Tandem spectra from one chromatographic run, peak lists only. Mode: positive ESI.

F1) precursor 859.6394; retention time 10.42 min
226.9486 121
227.9528 94
242.9244 48
252.8778 49
284.8025 49
295.2431 53
315.1535 48
317.9464 59
320.8554 42
330.1284 55
352.7945 42
397.2330 40
400.1613 41
413.0573 43
434.8944 41
439.2776 78
441.2975 999
441.3713 72
442.2991 310
443.2635 51
443.3051 51
456.8488 50
458.8656 48
467.5274 50
496.3360 60
567.8848 41
578.7720 46
591.3680 40
592.8177 51
652.8591 46
677.5392 51
728.7775 78
770.8404 71
788.8713 43
855.6451 43
857.5317 45

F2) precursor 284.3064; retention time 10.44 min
112.9917 655
192.8777 590
203.8689 753
215.9270 606
216.9634 720
225.7829 999
228.8912 655
264.0163 753
268.3145 720
282.2774 524

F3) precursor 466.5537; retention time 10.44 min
158.9750 450
226.9485 999
230.8976 350
235.1259 480
242.2891 400
293.1710 420
294.9424 350
332.9547 480
352.7997 570
362.9129 560
385.1742 420
404.3200 390
427.2792 669
428.3132 350
429.2939 690
441.9820 460

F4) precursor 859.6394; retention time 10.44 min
120.0274 30
162.0178 44
200.1188 29
216.9283 32
226.9537 35
236.0819 42
242.9214 38
252.8780 34
269.9010 29
303.2810 32
312.9069 32
315.1556 55
316.1586 34
335.4137 32
336.9279 30
439.2872 78
440.0556 31
440.2894 42
441.2968 999
442.2976 338
443.2564 32
443.3010 105
448.9061 32
452.2613 32
455.2539 41
455.3176 41
456.8322 35
458.3714 34
494.5557 49
521.1639 39
522.5894 57
592.8112 56
690.2786 38
722.5385 33
794.1901 36
856.6199 32

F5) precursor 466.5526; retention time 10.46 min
107.9641 505
129.0104 462
141.1564 387
149.0200 569
150.0249 397
158.9603 440
184.8901 516
226.9540 859
243.2859 623
262.9444 376
265.9636 634
270.2482 408
283.1634 387
298.8552 537
299.1236 408
393.2226 516
397.2340 419
398.0316 376
401.1701 494
401.1980 440
401.2299 494
420.2599 376
423.2022 430
427.2794 999
428.2897 494
431.8053 397
438.1967 548
440.7581 419
443.3437 387
463.2720 440
463.7733 462
464.3186 462
464.3948 580

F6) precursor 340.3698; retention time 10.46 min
123.1213 469
164.1655 555
187.9303 629
220.9063 444
226.9450 444
279.2725 505
321.3126 740
338.2668 456
338.3493 999

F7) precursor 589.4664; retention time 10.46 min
158.9653 529
171.0657 590
173.0716 590
186.0880 505
192.7787 445
226.9470 505
230.9284 578
250.1801 433
252.8910 457
252.9638 421
253.8793 421
298.9102 481
299.1718 505
315.1962 421
320.8654 409
364.1847 457
377.2067 494
382.8353 590
386.8522 542
388.8461 433
388.8744 481
454.8728 542
456.8296 385
463.2917 566
479.8169 542
520.1706 445
544.7346 529
556.3605 445
573.7577 578
581.3806 433
581.9709 470
586.4761 457
586.8258 529
587.4125 999
587.5443 710
587.6396 529

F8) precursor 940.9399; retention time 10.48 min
158.9627 67
184.8955 60
204.0483 58
211.0690 63
226.8551 89
226.9510 224
301.2094 58
341.2083 83
355.2215 81
362.9259 154
394.7749 63
417.8566 66
430.9124 95
433.0343 89
441.2980 76
479.2461 60
505.2389 64
517.8178 72
519.3795 58
520.5969 58
522.5967 999
523.3060 60
523.5989 502
524.3257 89
524.6147 110
524.7144 69
567.2272 70
569.8273 60
579.5875 64
590.8760 70
591.3695 58
634.8835 91
699.2944 67
703.8662 75
756.8062 64
772.8589 58

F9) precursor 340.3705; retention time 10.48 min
69.0331 188
107.9641 243
123.1191 188
128.0516 188
133.1178 228
135.0058 289
156.1404 233
171.1581 208
178.0043 294
190.9045 198
198.1788 228
219.2119 218
225.0485 299
226.2142 183
232.9285 188
259.9361 259
268.2597 177
269.8657 259
284.2964 274
291.8753 198
298.3140 208
302.0527 243
302.9006 188
321.3091 254
338.2522 248
338.3343 999

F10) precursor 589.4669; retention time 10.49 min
142.0705 614
158.9653 642
171.0592 543
173.0743 771
176.1428 799
179.9797 685
184.8873 557
226.9451 928
231.2037 628
252.8719 614
268.8467 514
281.9125 528
289.1789 557
296.3287 557
314.8501 614
320.8598 543
336.1438 528
336.9286 628
337.1615 614
363.1905 571
369.1726 528
381.3340 528
404.9214 628
425.4978 514
434.2567 557
463.3051 557
485.6975 586
494.5612 514
540.8959 500
554.3722 571
566.3746 543
573.4099 642
587.4070 999
587.5143 657
587.5565 956
587.6309 514

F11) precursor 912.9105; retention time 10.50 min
114.0626 56
124.8451 79
200.9505 59
226.9512 209
242.2804 74
243.9341 63
288.9269 70
291.9059 74
292.2256 56
294.9362 94
306.9103 66
308.9111 60
426.8699 62
427.8983 73
443.3060 86
445.8906 69
492.5939 79
493.1063 72
493.5572 59
494.5639 999
495.5685 401
496.5721 87
498.9120 63
508.5498 63
508.5894 59
522.4788 57
566.8909 57
712.5670 62
746.6856 63
752.5697 57
754.9407 59
776.7197 72
808.1829 67
824.7802 64
882.5283 59
910.6539 94

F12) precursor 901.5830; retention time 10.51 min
116.9064 171
158.9618 193
200.9499 146
226.9517 900
227.9558 187
304.2588 146
362.9250 346
430.9179 298
441.2926 212
480.5477 999
481.5496 304
482.5251 311
495.5693 140
496.5709 184
496.7173 149
504.2629 184
531.2281 675
545.2720 143
559.2278 190
560.2343 152
562.1754 149
580.8370 155
591.2599 358
592.2647 197
634.8672 171
702.8758 212
770.8491 200
824.5153 257
851.4897 222
852.5177 203
883.5295 279
884.5338 162
885.5513 238
886.5630 219
897.7505 149
898.6086 178

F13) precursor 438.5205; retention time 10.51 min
78.9235 482
139.0387 651
171.0092 584
189.0143 426
214.2459 494
247.2890 550
288.1638 415
301.1736 942
308.8193 494
309.1656 595
315.1512 819
365.8375 505
369.1524 449
371.1575 999
372.2020 516
375.4338 516
380.4202 426
390.1930 617
400.2608 393
401.0215 494
425.3488 774
434.8653 393

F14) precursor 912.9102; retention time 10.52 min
158.9631 75
184.8896 42
200.9529 42
226.9496 217
238.9092 45
262.8953 49
288.9175 44
294.9422 44
321.8720 46
362.9491 43
441.3054 57
442.2909 85
463.3478 43
492.3989 65
492.5546 37
493.3347 58
493.4099 52
494.5639 999
495.5664 312
496.5697 69
498.9058 39
507.1358 41
510.9025 37
522.5969 61
558.2051 41
566.8845 51
568.9616 56
609.8699 41
646.8174 47
711.0996 75
728.4929 41
760.7837 38
764.8287 53
815.8470 40
909.6371 66
910.6550 104

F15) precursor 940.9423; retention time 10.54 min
158.9619 80
160.9686 44
226.9503 246
227.9523 62
228.9519 38
293.9765 47
294.9432 41
321.8621 43
332.3709 40
362.9178 61
364.9238 61
388.8429 39
430.9143 72
438.5136 43
444.8531 50
457.2524 40
479.3243 45
496.5854 44
504.2552 39
518.5967 50
520.5833 55
522.5963 999
523.5972 651
524.6106 113
524.8327 43
525.6125 61
592.8171 39
603.0988 48
634.8703 45
666.6505 44
673.7802 39
686.7866 51
770.8515 46
804.7749 41
804.8314 51
885.7822 48

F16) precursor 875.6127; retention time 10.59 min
158.9626 98
226.9502 189
228.9577 58
242.9248 90
264.9356 62
307.3040 70
318.8487 61
320.8633 57
362.9231 98
378.9126 58
422.8170 54
441.3012 143
442.3124 77
442.8740 62
451.8641 54
453.2985 89
454.3293 65
455.2586 73
456.3037 53
457.2703 999
458.0439 66
458.2752 353
458.3336 63
459.2744 144
460.2731 57
505.8647 67
534.8772 54
567.9011 58
569.0161 55
577.1271 62
596.7670 54
696.8299 54
796.8232 54
805.3220 54
810.6050 62
873.6174 65

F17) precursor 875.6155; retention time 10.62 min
133.0008 87
158.9980 72
160.9688 79
184.0741 84
226.9547 315
228.9573 81
235.1022 93
259.2182 93
261.7393 89
283.2708 91
323.1633 67
329.2443 77
336.9344 86
362.9384 74
381.3032 103
420.8783 81
430.9084 70
441.3018 463
442.2924 94
453.2916 69
455.3125 195
457.2694 999
458.2760 267
459.2754 165
484.1161 84
492.8372 72
536.7853 70
547.1715 81
565.2579 98
609.8721 69
666.8363 72
669.2227 77
723.3807 79
761.2256 67
808.7155 70
872.5433 79

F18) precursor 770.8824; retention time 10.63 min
158.9642 207
184.8821 90
202.0381 75
216.9171 103
226.9514 999
228.9551 69
242.9283 69
270.3073 67
288.9252 77
294.9329 86
299.3303 94
320.8600 71
338.8967 73
353.1470 67
355.2555 69
356.2839 80
362.9294 247
365.9300 67
430.9057 220
441.3005 101
444.8535 73
498.9040 310
500.8207 78
538.7925 80
566.8927 321
567.0048 75
619.7498 67
634.8731 228
636.8881 71
636.9282 101
702.8562 71
702.8954 122
705.4195 69
766.4965 57
767.5333 77

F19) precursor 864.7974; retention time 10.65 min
170.9630 43
226.9538 157
227.9535 49
242.9252 47
246.9988 54
253.8759 47
295.9419 49
316.1535 44
320.8679 58
321.8624 60
322.8520 45
337.8462 56
353.0722 50
388.8432 47
390.8470 45
429.0354 47
435.3274 43
438.5033 43
441.2983 749
442.3003 999
443.3044 468
444.0003 51
444.3044 108
445.6849 49
447.3458 46
447.8974 62
449.3979 56
463.2979 47
522.6320 72
573.8819 52
672.9288 43
702.8796 50
728.7950 62
731.8075 43
796.7669 71
861.6055 44

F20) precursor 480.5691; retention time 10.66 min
121.0959 50
128.9492 41
133.0785 39
210.9877 38
226.2497 31
243.2845 37
252.8653 33
254.1104 35
254.2817 41
255.2822 47
268.3049 34
286.9257 49
294.0341 37
301.7824 30
307.8343 35
315.1546 40
364.9135 36
381.2322 30
435.0857 32
435.2351 39
441.2975 999
441.7383 30
442.2039 31
442.3004 332
448.4904 35
459.7573 46
460.3206 36
464.5227 31
478.2351 34
478.3613 30

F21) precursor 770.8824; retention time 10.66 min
129.1278 95
158.9621 216
226.9501 999
227.9536 212
235.1319 64
294.9394 66
334.1740 60
350.2652 73
353.0976 83
353.2809 77
362.9244 220
380.2693 95
430.9154 112
437.1760 67
440.7155 79
441.2897 116
455.3135 98
498.8991 307
500.9076 46
509.8286 69
523.7385 67
566.8852 318
567.8870 60
568.8839 56
600.7302 69
603.1859 89
634.8738 224
634.9647 69
640.8651 91
702.8566 54
714.4951 71
766.7733 108
767.4850 64
767.5615 69

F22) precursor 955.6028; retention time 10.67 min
158.9682 811
226.9496 999
253.1280 554
264.8998 513
362.9254 986
390.8540 581
438.1960 500
441.3147 662
442.2918 621
478.2656 594
498.8967 554
506.5450 540
518.2064 567
519.2352 581
522.6003 905
523.6114 567
536.6026 527
537.2312 608
539.2764 554
543.4665 891
580.8328 608
582.8317 540
593.8148 540
594.2755 513
595.2849 635
647.1826 500
682.9684 500
716.8748 608
774.5679 567
855.3290 594
857.2494 527
864.7841 540
934.8094 554
946.3621 554
951.5773 513
952.4567 513

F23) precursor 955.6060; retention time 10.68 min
133.0193 711
147.9503 534
159.0013 671
212.1162 492
227.0057 807
228.0148 616
229.0106 684
306.9675 492
332.3466 766
403.0596 492
413.2437 520
429.0941 547
431.0050 575
499.0090 999
522.7286 561
533.3290 657
537.3581 711
537.7180 657
538.4197 561
538.6783 534
540.3749 616
563.4044 520
594.4259 575
595.4404 561
598.9908 506
636.0183 547
649.0435 561
660.9670 643
762.2010 588
771.0893 739
784.9275 725
822.9400 534
891.7177 684
910.1879 575
951.8977 547
953.9190 876

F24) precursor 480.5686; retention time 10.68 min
159.0039 52
190.9537 41
225.9968 44
227.0032 80
315.2411 61
329.0171 37
345.1996 36
369.2891 37
392.9670 48
407.3461 46
413.3692 37
414.3813 39
419.9665 49
439.2516 30
441.4040 999
442.4100 432
443.4066 47
452.9100 39
477.1821 37
477.4467 33
478.5786 52

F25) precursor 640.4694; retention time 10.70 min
106.9731 328
173.1923 276
221.1612 387
223.0624 268
227.0080 343
242.9810 261
272.0377 306
297.3471 328
352.8961 313
352.9709 268
359.0239 268
363.0260 410
371.2596 261
373.2964 298
395.9868 306
434.9514 365
441.3960 261
442.4168 283
444.0047 313
507.2632 529
531.2811 261
545.5454 343
597.1121 291
611.5712 276
614.8660 335
631.6991 306
635.2053 321
636.0081 343
637.5607 291
638.1169 999
640.4728 291

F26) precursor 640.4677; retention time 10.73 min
219.1055 299
223.0910 269
226.9511 771
243.1721 259
283.2657 269
301.2212 223
355.9563 238
427.8440 228
434.9570 249
439.1545 213
440.8826 223
459.8212 228
506.8315 228
522.9963 253
524.4719 213
537.7109 233
566.8992 284
567.9278 253
569.3181 259
572.8847 269
578.8537 233
583.8724 223
610.3275 259
612.4235 223
629.9479 213
636.4094 259
637.3782 253
637.9540 553
638.3738 249
638.4614 999
638.6083 244
638.8818 259
638.9623 259

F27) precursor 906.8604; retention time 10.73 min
158.9615 148
215.0829 76
226.9502 412
281.9453 72
294.9356 79
362.9230 257
366.1956 82
374.3669 71
430.9169 172
456.8434 71
473.1226 71
489.8673 86
491.3747 81
492.5438 79
494.5649 999
514.2322 86
531.2407 143
566.8839 116
591.2535 207
592.2516 274
634.8683 177
695.2701 76
702.8625 104
770.8431 207
775.5040 72
825.5128 86
843.6932 123
853.5129 77
860.9004 74
885.5473 116
885.7038 72
887.5347 92
902.1662 79
902.5549 209
903.5606 320
904.5504 331

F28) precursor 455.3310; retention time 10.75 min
146.9815 430
158.9650 453
168.8900 592
184.8884 511
186.8948 476
226.9485 999
232.7581 592
236.1187 535
250.8789 476
252.8796 383
308.8966 418
314.1120 476
315.1533 511
318.8770 488
320.0934 407
320.8660 314
329.1676 639
364.3474 465
367.1331 407
371.1542 395
380.4167 500
385.1750 407
387.1256 418
388.1442 465
388.8407 383
413.2638 511
431.2713 546
452.4790 418
452.5155 430
452.5451 407
452.8246 604
453.2929 569
453.4962 592
453.7990 953

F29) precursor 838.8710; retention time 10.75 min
132.9844 74
158.9592 168
226.9510 999
227.9500 64
242.9242 67
294.9375 66
315.1638 104
362.9250 121
370.8178 64
371.1589 62
376.1787 64
393.0602 64
421.2322 71
426.9102 99
430.9129 239
465.2178 66
466.5278 66
524.8138 81
558.6100 89
566.8885 270
568.8815 67
588.7148 71
625.1151 64
634.8760 118
665.3862 71
669.2004 62
677.0840 71
687.7090 66
694.2999 66
702.8566 140
704.6096 67
719.9636 67
767.4954 71
770.8493 130
835.5576 62
836.0753 77

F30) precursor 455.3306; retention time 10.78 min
158.9578 359
185.8900 388
209.0848 494
236.0641 398
250.8825 368
252.8753 999
286.3064 339
301.1784 485
318.8989 368
329.2694 436
371.1559 398
372.1660 301
373.1367 368
385.1946 368
411.4384 407
413.2653 494
452.2921 407
452.4783 339
452.7831 456
453.2845 330
453.5248 281

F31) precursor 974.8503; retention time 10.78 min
200.9421 79
226.9526 999
228.9550 193
244.9515 95
259.9233 79
294.9420 140
306.9000 83
315.1609 79
338.2888 79
362.9247 432
385.3001 87
430.9153 176
437.3392 81
438.4964 85
439.5103 136
441.2966 205
442.2957 132
455.3272 126
465.2230 81
467.5393 101
494.5666 81
498.9029 81
502.9293 81
513.2276 91
559.5620 79
566.9030 134
659.5182 85
702.2466 81
702.8629 197
770.8622 126
838.8510 95
843.2213 91
872.8308 85
906.8409 111
921.2810 95
971.6577 134

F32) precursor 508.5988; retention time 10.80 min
169.1571 192
226.9522 216
228.2334 178
252.8726 182
256.2634 293
256.2998 240
257.2614 274
258.2877 207
270.3105 226
273.9481 182
284.3020 269
284.3473 331
306.9005 283
308.8698 182
325.8018 226
371.1642 149
410.4588 250
428.8341 211
430.9341 173
432.1950 168
437.2193 226
441.2973 999
442.2932 548
443.3091 240
463.4400 202
465.3139 226
465.5028 187
487.8365 211
492.5440 149
505.3547 250
505.5629 182
505.9514 178
506.2565 182
506.5601 158

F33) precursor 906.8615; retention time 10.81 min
158.9633 189
216.9291 136
226.9504 999
231.2071 103
249.1964 121
255.1147 101
265.9577 103
294.9387 123
308.9117 92
310.9155 117
357.1489 117
362.9285 259
430.9156 238
456.3179 92
480.5454 109
494.5675 664
498.9055 132
498.9574 92
559.2328 166
566.8891 132
573.2610 134
587.1586 97
591.2526 245
592.2678 121
634.8869 265
702.8603 158
770.8510 185
817.9382 105
838.8498 144
852.5146 107
884.5450 150
885.5660 218
902.5499 191
902.6420 121
903.5626 419
904.5588 218

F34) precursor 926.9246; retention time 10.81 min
158.9644 100
216.9321 51
226.9497 195
242.9317 81
252.8821 54
284.2600 49
320.8783 55
362.9256 72
378.8169 57
388.8948 50
392.3991 52
406.9348 59
420.8934 77
446.8795 51
486.1152 51
493.3018 49
494.5655 999
495.5701 292
496.1743 50
497.5227 50
497.5804 82
508.5783 89
508.7393 49
581.8953 48
583.8891 49
639.2917 71
656.9412 47
679.3201 47
862.0894 51
864.5140 55
879.7360 47
895.8632 50
923.3252 46
923.5314 162
923.6965 52
924.5301 134

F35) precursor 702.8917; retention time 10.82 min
118.1191 55
127.1436 49
158.9625 383
159.9630 56
211.1298 48
211.9837 46
226.9503 510
256.9675 59
268.9349 55
291.2333 53
294.9415 97
362.9236 296
363.9191 69
403.1656 50
424.9564 47
430.9131 999
431.9108 121
432.9149 48
443.3188 52
462.2364 56
494.5804 47
498.8277 60
498.9013 157
499.9084 88
547.7440 59
563.8724 57
564.1134 49
564.8698 46
566.8893 129
569.4999 49
571.3630 52
584.8936 46
634.8729 77
669.4625 76
669.9897 48
700.4918 55

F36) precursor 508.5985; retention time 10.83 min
137.0565 116
169.1025 103
185.8873 108
196.9985 113
210.1162 158
254.1427 137
254.2816 132
270.3138 100
273.9279 103
291.1212 113
294.9363 105
306.8972 285
308.8867 127
312.0881 150
328.0681 119
330.9977 108
340.3489 119
341.2857 127
371.1634 185
375.1382 103
389.1729 121
439.1507 132
440.1433 103
440.9417 108
441.2556 105
441.2990 999
442.2950 203
442.3473 129
443.2968 105
447.9016 105
450.8122 132
465.2403 103
474.8089 124
481.2698 105
492.5544 216
506.5203 127

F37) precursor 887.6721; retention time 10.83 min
158.9596 63
158.9779 35
184.8956 35
186.1153 35
226.9465 129
244.9235 32
247.1240 35
266.9675 37
294.9397 34
301.2095 40
301.8730 34
311.2871 35
329.1720 33
346.0111 42
362.9239 39
404.9135 34
427.1456 35
430.9126 34
441.2989 43
453.3064 38
455.3123 999
456.3143 172
457.3092 89
466.5324 35
467.5449 38
471.2866 57
472.3146 43
473.2896 36
495.5665 34
522.6109 54
525.6221 35
566.8959 35
570.8779 36
593.2388 33
593.7385 43
671.0460 33

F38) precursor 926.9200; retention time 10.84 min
116.1421 74
218.9205 51
222.0762 55
226.9496 210
236.2935 61
242.9242 52
268.9676 54
320.1190 61
362.9248 154
369.1575 73
379.9072 55
388.8393 62
439.8773 55
441.0341 58
453.1644 55
453.2914 62
467.1049 55
494.5651 999
495.5732 374
498.4234 79
498.9033 57
508.5788 52
538.7925 59
564.2741 61
602.7866 52
605.4033 55
651.9056 55
658.1648 57
663.7770 59
719.8608 63
749.8539 71
796.7785 57
864.7603 57
923.0206 61
923.5126 236
924.5294 143

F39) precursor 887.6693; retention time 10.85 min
147.0056 37
151.0380 34
153.8042 31
158.9595 25
189.0201 29
209.2601 25
226.9492 185
227.9502 29
294.9281 37
315.1580 26
336.9210 26
362.9170 41
366.8856 26
378.9049 33
404.9290 29
422.2936 25
425.1896 27
430.9119 27
431.0114 34
431.9232 59
451.1792 34
455.1187 30
455.3113 999
456.3171 228
456.3858 29
457.2725 40
457.3190 59
471.2804 36
494.5546 53
514.8421 26
522.6102 28
523.6023 26
528.1656 26
823.6083 26
838.8344 34
883.5800 28

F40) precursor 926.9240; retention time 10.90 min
164.1323 37
184.9009 31
218.1084 26
226.9511 96
226.9870 27
252.8815 26
294.9302 27
314.9736 33
320.8598 38
326.8940 26
362.9238 58
395.3563 30
430.9184 55
455.3192 49
467.5305 32
493.1416 35
494.5654 999
495.5690 282
496.4507 28
496.5667 120
496.8028 29
497.3574 28
498.3400 32
508.6003 46
512.3712 28
516.8944 29
563.2673 30
595.2277 35
636.3146 30
657.4294 28
724.8846 30
755.6515 26
796.8015 38
804.9163 33
923.5242 48
924.5138 51

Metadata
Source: Cyanobacteria
MS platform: maXis
Preparation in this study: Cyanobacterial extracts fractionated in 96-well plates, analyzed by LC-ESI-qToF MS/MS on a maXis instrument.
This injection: method: LC-ESI-qToF MS/MS, maXis
Title: Cyanobacteria
Accession: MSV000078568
